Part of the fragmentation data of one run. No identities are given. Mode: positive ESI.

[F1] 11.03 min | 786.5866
221.047	3
241.071	7
245.093	3
247.150	6
281.103	8
290.139	3
293.162	2
336.140	3
355.175	3
672.447	5
674.457	9
729.520	3
784.563	17
786.584	100

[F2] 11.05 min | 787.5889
189.164	7
245.139	7
275.155	6
281.102	12
282.106	12
313.094	7
323.103	7
351.229	7
672.449	8
674.460	10
675.471	8
784.564	33
785.566	25
787.586	100

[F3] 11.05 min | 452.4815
233.222	12
235.981	15
245.089	5
387.209	6
452.487	100

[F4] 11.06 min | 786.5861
218.157	5
261.076	4
281.101	7
309.283	4
315.304	4
337.144	4
338.147	5
377.331	4
421.255	5
457.386	4
672.431	5
674.468	8
784.569	38
786.581	100

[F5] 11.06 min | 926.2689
285.007	9
341.013	8
355.073	27
356.073	13
357.064	9
359.025	18
371.104	10
429.090	11
643.246	6
922.010	100
923.023	54
923.519	7
924.022	9
924.532	6

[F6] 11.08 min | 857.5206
262.194	14
374.099	15
449.107	12
517.226	100
518.231	25
519.229	35
521.355	13
535.245	21
547.373	14
579.220	96
580.223	38
638.515	11
667.420	12
805.553	12

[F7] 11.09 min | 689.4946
197.080	3
210.188	2
213.077	4
239.055	3
241.070	21
242.078	7
259.082	2
465.242	7
521.317	2
577.369	23
578.375	4
579.376	6
633.426	2
689.494	100

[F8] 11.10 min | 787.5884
235.147	19
250.086	20
280.095	20
281.101	48
300.183	20
341.145	19
476.344	20
491.381	24
601.502	20
672.445	20
767.624	24
784.570	88
785.578	75
787.592	100

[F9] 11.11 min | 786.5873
239.091	9
281.106	17
333.182	8
335.147	8
336.140	9
380.176	9
393.322	11
517.353	8
644.975	10
769.554	7
784.113	9
784.563	48
784.664	10
786.585	100

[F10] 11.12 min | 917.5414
534.217	18
537.235	18
589.242	100
590.257	48
592.264	21
593.277	27
607.254	27
622.235	18
641.254	32
675.279	62
676.282	28
899.531	23
903.574	44
917.540	67

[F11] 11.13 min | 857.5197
166.128	12
227.060	11
290.011	14
345.212	14
356.074	12
383.294	13
517.218	91
518.217	37
579.221	100
580.243	24
581.243	30
581.471	17
631.468	12
840.706	14

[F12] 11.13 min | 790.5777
195.010	6
205.197	5
243.174	6
251.182	6
314.125	6
331.213	5
364.256	5
383.302	5
452.312	5
459.298	5
679.446	10
786.590	8
787.601	14
790.575	100

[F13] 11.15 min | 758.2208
184.075	88
221.085	30
239.095	76
241.092	28
281.050	42
299.062	100
300.066	41
341.020	30
344.976	35
355.072	33
359.029	87
415.038	71
416.036	26
429.095	26

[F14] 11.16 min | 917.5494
589.233	54
590.258	43
596.237	39
605.239	100
621.266	84
622.268	53
639.271	51
641.249	46
675.268	45
885.556	91
886.557	67
901.564	41
914.682	37
917.536	49

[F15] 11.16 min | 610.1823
221.084	14
239.094	39
267.000	16
285.010	52
286.009	13
299.063	48
300.063	16
344.972	13
355.069	100
356.072	39
357.067	23
400.984	19
415.036	17
418.995	22

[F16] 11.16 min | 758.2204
184.075	16
225.043	16
239.094	30
281.051	35
299.063	100
300.065	21
341.015	36
355.069	29
356.067	13
357.068	20
359.027	70
415.037	42
429.091	26
503.114	13

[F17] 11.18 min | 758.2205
184.072	16
225.043	22
239.093	30
281.049	34
299.061	100
300.062	22
341.016	17
355.069	33
359.029	70
360.028	14
415.036	34
417.038	15
429.093	22
430.087	15

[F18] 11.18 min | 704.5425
190.120	42
245.117	43
286.145	74
304.155	87
305.153	23
322.163	100
350.160	77
355.063	31
434.293	87
435.287	49
462.280	72
464.295	23
591.381	23
704.537	53

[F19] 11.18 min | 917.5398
181.054	29
561.217	47
589.263	28
591.265	47
592.258	36
593.270	35
605.237	32
621.250	100
622.239	87
639.231	64
640.286	48
641.269	32
897.523	32
900.546	33

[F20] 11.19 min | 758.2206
225.043	27
239.094	29
281.053	37
282.048	15
299.061	100
300.060	20
341.016	31
355.068	35
359.027	62
360.029	24
415.037	40
416.038	16
429.092	25
503.108	14

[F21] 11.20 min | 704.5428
190.125	30
245.118	24
258.152	21
286.144	100
304.153	68
305.157	22
322.164	72
350.159	66
434.290	94
462.284	55
463.282	38
546.412	21
592.421	22
704.545	57

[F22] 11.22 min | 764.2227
239.096	50
282.051	35
299.061	99
300.063	73
301.061	100
342.015	40
343.013	35
358.066	42
359.027	50
359.067	35
360.028	64
361.024	81
362.025	51
417.036	69

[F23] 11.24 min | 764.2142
240.099	28
241.092	28
281.053	62
299.062	100
300.063	41
301.057	49
303.053	27
346.968	28
359.026	39
360.034	41
361.025	56
415.045	52
417.032	60
418.032	50

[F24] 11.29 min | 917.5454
589.238	54
591.255	40
621.235	56
622.227	38
623.239	44
639.242	100
641.278	53
642.302	47
873.555	62
899.532	82
900.550	40
901.538	41
903.567	52
917.549	68

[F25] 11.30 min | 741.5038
177.131	12
203.176	9
209.090	10
257.223	9
259.234	8
281.143	11
389.275	10
427.353	9
457.379	9
480.338	11
565.535	9
599.499	10
628.454	8
741.505	100

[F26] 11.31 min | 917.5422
581.275	20
590.243	19
621.238	56
637.228	21
639.242	100
640.241	29
640.279	30
641.233	17
641.288	31
873.565	23
899.524	31
900.530	23
901.536	26
917.551	43

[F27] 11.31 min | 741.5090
185.080	11
185.148	12
191.109	17
269.218	11
289.187	11
321.230	11
335.154	11
391.260	14
441.372	12
457.373	11
459.457	14
474.995	14
682.227	15
741.504	100

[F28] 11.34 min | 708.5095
287.143	11
411.355	17
495.270	62
496.266	19
551.324	91
552.335	24
553.331	17
607.387	100
608.396	83
608.645	8
609.406	10
663.452	35
664.460	21
665.456	30

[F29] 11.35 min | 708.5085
264.112	9
411.363	10
453.201	10
487.446	11
495.267	69
496.269	23
551.321	81
552.344	19
607.388	100
608.394	36
608.778	9
663.444	17
664.450	15
665.444	11

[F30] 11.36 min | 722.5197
440.210	9
495.263	49
496.271	21
551.321	92
552.336	41
553.342	7
574.475	11
607.389	68
608.383	27
685.432	100
688.569	8
703.427	9
703.490	8
720.625	8

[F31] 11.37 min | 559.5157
521.957	6
559.514	100

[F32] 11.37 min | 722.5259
321.251	6
439.212	6
495.262	23
496.269	16
551.323	65
552.332	26
553.330	11
607.383	32
608.394	27
620.480	6
663.445	10
685.426	100
692.401	6
703.427	7

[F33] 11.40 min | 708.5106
363.169	4
439.204	6
495.265	52
496.271	20
551.325	100
552.330	42
553.339	10
553.482	4
607.392	87
608.392	39
609.391	5
663.457	32
664.452	10
672.507	4

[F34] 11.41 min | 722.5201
424.363	9
439.210	14
495.260	92
496.272	23
497.271	10
551.330	100
551.535	10
552.328	46
607.385	97
608.395	67
609.400	17
663.452	40
685.441	57
719.553	11

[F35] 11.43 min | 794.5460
327.268	15
340.217	16
391.294	15
495.264	49
496.264	21
551.334	41
552.322	16
573.490	15
607.387	100
607.461	14
608.388	43
663.454	30
664.459	25
754.556	15

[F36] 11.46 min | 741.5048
185.139	7
189.167	11
223.141	5
259.234	6
285.220	6
375.300	6
423.391	6
482.385	7
550.329	7
612.434	8
686.444	10
697.600	5
738.604	9
741.507	100

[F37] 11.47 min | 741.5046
260.250	4
261.261	8
309.152	6
353.184	5
461.216	5
483.366	6
575.451	3
607.387	5
643.485	3
685.433	8
685.481	4
686.450	4
739.350	5
741.503	100

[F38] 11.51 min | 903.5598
563.226	61
564.236	29
591.258	32
607.250	38
608.255	22
623.248	100
624.254	42
625.263	57
629.238	25
661.292	23
661.315	22
885.549	27
901.540	59
903.553	57

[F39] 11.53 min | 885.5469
265.009	24
407.316	18
547.240	21
550.218	21
551.221	20
593.268	36
594.304	17
607.254	47
607.298	44
608.256	17
609.267	24
611.250	50
611.382	16
885.553	100

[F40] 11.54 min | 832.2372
221.085	12
225.042	21
239.095	27
281.049	14
285.010	12
299.059	57
300.061	15
341.016	12
355.068	100
356.070	27
357.066	19
359.025	23
415.037	29
429.088	13

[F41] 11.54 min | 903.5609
565.242	33
581.275	26
582.281	16
591.258	15
607.256	30
608.253	29
623.242	25
624.263	36
625.260	100
626.269	30
662.300	12
885.557	17
901.553	16
903.556	71

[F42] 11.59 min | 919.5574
535.259	43
564.315	25
578.283	56
579.301	27
604.271	26
609.262	33
622.287	82
623.273	24
639.272	28
641.301	33
901.547	58
902.539	36
903.564	30
919.560	100

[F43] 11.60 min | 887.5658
427.156	14
533.258	13
551.233	16
593.287	23
594.294	16
607.247	17
608.266	37
609.265	52
871.557	14
872.534	24
873.551	17
885.546	100
885.658	25
887.561	90

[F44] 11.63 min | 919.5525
506.263	43
535.235	27
536.237	35
537.249	32
563.265	62
578.281	41
580.283	24
591.265	39
622.283	35
901.538	36
902.547	62
903.546	48
917.550	26
919.557	100

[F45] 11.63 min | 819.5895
197.138	12
204.027	12
211.063	14
223.091	11
293.103	12
339.324	11
353.158	13
602.431	12
619.171	10
662.575	13
706.476	12
706.634	10
817.574	33
819.592	100

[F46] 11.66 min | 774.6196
175.149	11
234.010	12
247.126	12
253.018	10
332.105	13
355.068	12
360.016	10
464.327	11
666.633	12
691.559	10
706.630	100
707.633	46
708.638	16
722.578	11

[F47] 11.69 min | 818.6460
318.747	20
447.217	12
482.268	17
532.265	15
550.401	35
659.465	17
661.514	14
706.517	20
707.518	17
716.946	14
735.091	19
785.515	14
816.699	19
818.644	100

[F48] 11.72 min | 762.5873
184.070	9
227.026	8
336.213	8
407.347	8
408.210	9
443.361	8
448.344	9
492.323	10
606.460	13
606.489	18
607.511	8
706.630	54
759.584	16
762.583	100

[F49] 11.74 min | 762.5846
184.075	31
234.148	13
322.201	13
363.213	19
436.273	18
448.387	11
494.351	16
538.341	15
606.467	23
607.469	27
650.456	28
651.460	12
706.513	12
762.586	100

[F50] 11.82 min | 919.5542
477.259	46
591.250	88
592.269	77
639.245	78
639.269	83
640.250	80
649.165	53
677.296	54
677.318	53
678.309	56
887.557	55
916.558	84
917.597	84
919.563	100

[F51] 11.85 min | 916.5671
531.251	14
591.268	36
592.275	16
625.271	14
632.254	31
634.255	17
638.287	16
639.239	100
640.250	44
666.182	19
861.504	16
901.532	15
912.568	14
916.569	57

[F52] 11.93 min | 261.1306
217.163	8
218.107	5
261.133	100

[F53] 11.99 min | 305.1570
234.111	5
261.115	9
272.099	5
303.165	7
305.156	100

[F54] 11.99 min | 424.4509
298.310	4
301.140	4
314.149	3
387.185	4
407.186	3
422.374	4
424.452	100

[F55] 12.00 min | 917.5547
503.253	23
552.234	22
559.258	16
593.270	20
593.361	15
620.229	19
626.264	14
637.264	18
639.241	34
857.502	16
901.532	19
902.595	15
903.600	14
917.549	100

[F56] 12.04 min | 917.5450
503.257	16
517.230	20
552.240	15
575.262	16
579.218	12
593.274	16
607.261	10
611.251	11
639.244	100
640.243	47
889.549	14
899.525	37
900.543	13
917.543	55

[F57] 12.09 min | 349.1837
196.116	6
231.066	8
244.130	4
271.098	4
289.212	6
347.174	20
349.184	100

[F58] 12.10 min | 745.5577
241.070	4
300.067	5
347.191	4
503.294	4
572.489	5
573.481	7
591.539	4
600.497	6
603.543	7
604.523	4
606.568	4
633.429	16
670.549	4
745.554	100

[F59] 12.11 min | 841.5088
215.173	5
353.271	12
354.276	5
377.272	5
378.270	7
579.282	10
603.277	15
613.478	61
614.496	14
615.496	100
616.501	28
617.503	8
837.480	5
839.496	57

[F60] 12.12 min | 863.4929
267.028	5
341.299	6
547.166	4
583.246	7
602.528	4
607.261	7
637.489	5
641.513	23
693.423	4
746.483	4
807.466	5
860.459	4
861.479	25
863.495	100

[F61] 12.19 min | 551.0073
304.858	58
326.043	69
350.901	89
375.992	57
386.967	75
434.061	77
453.975	63
472.993	60
473.969	71
476.184	61
480.169	57
497.479	59
537.289	70
545.957	100

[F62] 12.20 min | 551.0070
229.975	36
249.976	35
256.844	32
304.954	38
387.462	34
396.454	34
417.862	36
423.450	32
453.119	40
453.975	100
497.478	62
498.471	35
527.996	41
545.965	41

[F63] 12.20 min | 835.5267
314.278	13
367.289	14
445.133	11
451.010	12
466.668	12
573.488	13
574.490	21
575.500	100
576.502	26
577.231	12
587.167	12
633.514	14
653.324	12
807.989	25

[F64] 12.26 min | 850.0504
330.146	6
578.026	6
617.554	5
691.533	8
702.657	5
712.135	8
713.102	6
715.017	7
752.448	6
808.006	100
809.000	12
809.028	14
824.964	6
841.785	11

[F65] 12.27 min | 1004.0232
205.897	13
307.941	12
444.773	12
556.139	12
717.347	16
731.909	11
731.993	15
755.787	15
796.688	15
944.000	100
945.028	17
945.958	13
984.873	12
988.686	12

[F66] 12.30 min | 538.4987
214.922	95
222.030	88
262.940	80
331.057	100
344.800	89
379.769	85
386.013	83
395.488	83
407.749	93
442.477	82
464.752	90
464.789	91
488.485	88
536.704	90

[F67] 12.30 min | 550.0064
292.108	56
366.052	100
399.472	63
432.004	57
434.280	50
453.941	55
457.288	61
462.996	58
478.191	80
480.991	56
488.761	58
500.764	60
502.697	54
519.001	55

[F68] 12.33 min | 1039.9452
266.998	19
486.798	18
486.925	20
522.806	19
685.744	21
764.548	17
845.011	18
870.957	24
922.011	66
977.946	22
995.927	20
1019.907	17
1021.953	24
1039.940	100

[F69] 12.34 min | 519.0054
301.191	35
357.764	42
357.898	31
372.887	31
395.488	100
395.993	56
404.492	63
412.819	29
414.492	31
424.478	88
433.488	36
442.483	55
451.476	41
454.750	29

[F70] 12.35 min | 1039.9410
260.894	16
543.745	15
655.945	17
677.037	15
821.693	18
915.897	17
922.018	32
925.417	17
977.937	21
995.956	21
1005.967	18
1021.945	42
1024.914	15
1039.947	100

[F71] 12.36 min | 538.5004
195.874	55
316.885	60
382.826	70
420.002	93
440.854	56
442.489	100
446.306	64
448.805	81
449.739	72
473.293	67
480.979	61
488.812	56
504.794	64
523.953	62

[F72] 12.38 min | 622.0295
289.939	12
337.108	11
395.967	12
416.723	14
429.730	14
455.985	17
471.323	16
475.997	18
477.997	10
485.098	15
494.196	16
532.429	9
540.005	17
622.027	100

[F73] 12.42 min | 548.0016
375.450	100
395.006	58
410.341	58
418.396	80
425.291	71
427.270	57
439.983	62
441.472	79
448.759	69
461.708	63
476.513	83
492.861	58
518.811	70
545.958	88

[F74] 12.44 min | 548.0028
350.355	78
371.420	72
375.449	86
375.793	78
377.846	79
383.774	79
396.485	100
397.380	98
413.784	80
417.887	71
431.505	88
442.003	77
466.457	71
541.894	75

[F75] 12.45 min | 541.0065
229.974	71
296.083	81
325.939	66
348.988	93
365.942	61
390.820	60
412.006	71
424.475	100
433.970	68
446.450	57
450.778	67
451.991	81
452.175	79
498.989	70

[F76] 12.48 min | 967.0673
570.167	11
579.173	11
587.355	8
677.179	10
683.704	13
746.356	18
789.978	13
814.700	9
821.616	11
845.245	9
877.644	9
901.790	9
922.010	100
923.006	20

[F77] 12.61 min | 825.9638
466.805	10
487.880	10
542.706	15
551.883	10
564.958	11
587.913	10
645.693	13
651.769	10
709.156	17
713.986	13
790.716	12
822.014	11
822.089	11
825.975	100

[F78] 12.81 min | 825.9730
211.092	17
259.937	12
393.893	10
486.815	15
521.914	16
537.074	10
552.839	11
557.758	12
628.677	12
635.237	15
665.811	10
695.945	17
822.028	25
825.964	100

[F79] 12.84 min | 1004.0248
276.065	7
283.111	6
460.776	8
587.875	10
638.979	6
712.710	8
786.226	8
792.223	7
857.192	9
872.643	7
922.042	7
943.988	100
944.988	28
946.014	9

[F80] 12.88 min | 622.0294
276.905	5
325.082	4
395.487	7
413.268	5
416.966	5
431.154	4
452.889	5
455.962	5
477.246	4
477.988	4
540.009	20
558.015	6
559.026	6
622.028	100

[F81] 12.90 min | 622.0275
225.049	10
282.989	15
310.009	11
331.953	9
344.868	9
353.955	11
404.953	9
445.877	13
521.768	9
540.013	12
541.007	19
602.120	10
613.030	9
622.029	100

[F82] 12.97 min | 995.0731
313.022	8
462.027	6
531.821	9
682.675	6
734.635	6
754.655	6
778.742	6
778.780	7
789.855	6
878.754	7
894.807	7
922.019	100
922.999	24
924.020	13

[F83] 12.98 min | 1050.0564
369.018	11
453.995	17
622.819	14
678.597	15
699.081	16
753.035	12
779.506	13
806.586	12
829.477	12
842.614	12
902.204	18
922.014	100
923.017	24
1047.917	12

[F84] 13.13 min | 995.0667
559.931	5
611.971	5
613.309	8
674.640	7
681.119	5
691.827	5
777.801	5
783.927	5
791.928	7
911.818	5
922.019	100
922.999	16
923.041	21
939.002	5

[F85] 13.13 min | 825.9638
480.937	8
523.210	9
530.870	8
565.932	8
570.839	8
571.966	10
576.844	7
596.744	14
599.105	8
600.725	9
602.753	9
627.835	10
822.035	11
825.962	100

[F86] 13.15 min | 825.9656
352.954	11
401.932	11
451.766	11
508.093	10
530.020	12
544.957	11
615.278	27
627.710	16
682.627	10
695.655	10
698.775	10
774.159	10
822.010	17
825.963	100

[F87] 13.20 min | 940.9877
424.464	100
467.921	67
480.476	62
498.481	75
517.882	58
533.050	53
537.594	80
570.811	95
644.018	50
674.849	73
678.774	47
692.727	85
739.849	48
784.750	63

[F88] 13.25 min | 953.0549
348.013	17
368.964	12
399.035	14
427.088	13
589.095	9
664.620	11
673.838	9
682.957	13
714.701	13
730.400	12
825.724	11
877.628	14
922.016	100
923.017	28

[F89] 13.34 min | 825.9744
294.974	8
376.970	11
419.852	13
504.806	11
524.004	9
585.802	7
586.882	7
612.627	10
623.696	11
669.612	9
705.761	11
725.840	9
822.005	11
825.973	100

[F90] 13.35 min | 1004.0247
544.520	16
546.448	16
563.495	20
593.323	12
677.058	13
700.834	13
735.622	12
799.216	12
804.568	17
834.593	16
921.992	12
943.987	100
944.231	14
944.995	45

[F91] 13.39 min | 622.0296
246.917	5
286.953	9
310.895	6
353.954	5
356.917	7
389.028	9
422.970	6
424.953	5
430.858	8
515.728	6
540.014	14
541.000	5
558.011	6
622.028	100

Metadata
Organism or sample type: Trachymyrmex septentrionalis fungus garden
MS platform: maXis
Extract: dichloromethane/methanol
Method: C18 reversed phase, ESI, maXis Q-TOF
Material: fungus garden
Project: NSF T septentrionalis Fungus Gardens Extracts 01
